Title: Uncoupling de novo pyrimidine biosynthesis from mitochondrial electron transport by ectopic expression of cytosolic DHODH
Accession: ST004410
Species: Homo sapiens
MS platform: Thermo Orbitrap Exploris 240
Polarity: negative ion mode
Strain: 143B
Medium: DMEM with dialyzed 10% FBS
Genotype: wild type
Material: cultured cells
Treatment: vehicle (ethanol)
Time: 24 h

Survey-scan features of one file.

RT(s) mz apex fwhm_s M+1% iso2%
642 239.140 1.7e5 8 - -
643 60.986 6.3e5 4 - -
643 578.901 3.7e5 15 - -
643 185.082 2.1e5 13 - -
645 87.045 1.8e5 18 - -
645 71.014 1.6e5 13 - -
645 63.808 1.6e5 17 - -
646 85.030 3.0e5 52 - -
647 60.986 6.2e5 5 - -
647 165.041 2.4e5 12 - -
647 281.161 1.3e5 8 - -
648 194.947 9.9e5 7 - -
648 197.895 4.9e5 7 - -
648 216.928 4.9e5 5 - -
648 314.905 3.3e5 6 - -
648 178.884 2.5e5 28 - -
648 158.944 2.1e5 28 - -
648 136.962 1.5e5 9 - -
649 112.986 2.3e6 10 - -
649 199.134 3.9e5 35 - -
650 194.906 8.8e5 26 - -
650 224.916 2.0e5 7 - -
651 134.895 3.8e5 23 - -
652 166.054 5.8e5 54 - -
652 153.067 2.4e5 21 - -
653 94.981 7.8e5 32 - -
655 185.082 2.4e5 14 - -
655 111.020 1.8e5 17 - -
656 199.098 1.8e5 21 - -
656 116.929 1.5e6 22 - -
656 61.000 7.0e5 4 - -
656 226.865 5.3e5 27 - -
656 118.952 2.4e5 27 - -
656 184.961 2.4e5 7 - -
656 117.929 2.2e5 12 - -
658 199.000 1.9e5 11 - -
659 430.993 1.8e5 10 - -
661 187.098 1.8e5 7 - -
661 224.916 1.7e5 9 - -
662 96.960 2.8e5 11 - -
662 238.910 2.5e5 8 - -
662 254.221 1.9e5 6 - -
662 165.041 1.8e5 11 - -
662 113.024 1.7e5 5 - -
662 270.216 1.6e5 4 - -
664 89.043 1.4e5 7 - -
665 281.161 2.1e5 13 - -
666 213.186 1.9e5 11 - -
667 163.062 2.8e5 35 - -
668 61.000 7.0e5 10 - -
668 285.271 3.2e5 6 - -
669 118.993 3.6e5 7 - -
670 100.986 2.9e5 64 - -
670 272.934 2.3e5 7 - -
670 60.987 6.9e5 17 - -
670 192.023 4.0e5 21 - -
670 88.040 1.8e5 7 - -
670 63.809 1.6e5 43 - -
670 166.994 1.4e5 7 - -
672 462.003 1.9e5 7 - -
673 342.044 1.0e6 9 - -
673 240.051 6.6e5 9 - -
673 418.039 6.0e5 7 - -
673 364.026 3.6e5 10 - -
674 216.051 2.7e5 4 - -
674 213.150 2.3e5 27 - -
674 539.990 2.3e5 9 - -
675 496.026 1.3e6 9 16 -
675 518.008 5.3e5 10 - -
675 440.021 3.8e5 11 - -
675 255.224 3.2e5 24 - -
675 159.528 2.9e5 7 - -
675 293.176 1.4e5 11 - -
676 321.066 2.1e6 10 19 -
676 615.985 2.4e5 7 - -
678 202.072 2.1e5 14 - -
678 254.221 1.7e5 8 - -
679 84.009 3.8e5 31 - -
679 213.186 1.6e5 5 - -
680 239.140 2.8e5 15 - -
681 270.216 2.9e5 7 - -
681 111.009 2.7e5 34 - -
681 521.983 1.8e5 9 - -
682 343.044 4.6e5 14 - -
682 145.098 4.1e5 8 - -
682 316.898 3.5e5 21 - -
683 237.125 4.5e5 11 - -
683 265.057 2.9e5 14 - -
684 112.986 1.9e6 5 - -
684 294.916 7.9e5 19 - -
685 234.923 3.9e5 27 - -
685 392.892 2.7e5 10 - -
685 470.879 4.3e5 27 - -
687 161.046 2.1e5 10 - -
690 112.986 2.3e6 16 - -
690 115.004 1.3e5 11 - -
691 91.022 8.8e5 239 - -
691 71.014 1.8e5 5 - -
692 196.895 1.3e6 15 - -
692 216.854 4.1e5 7 - -
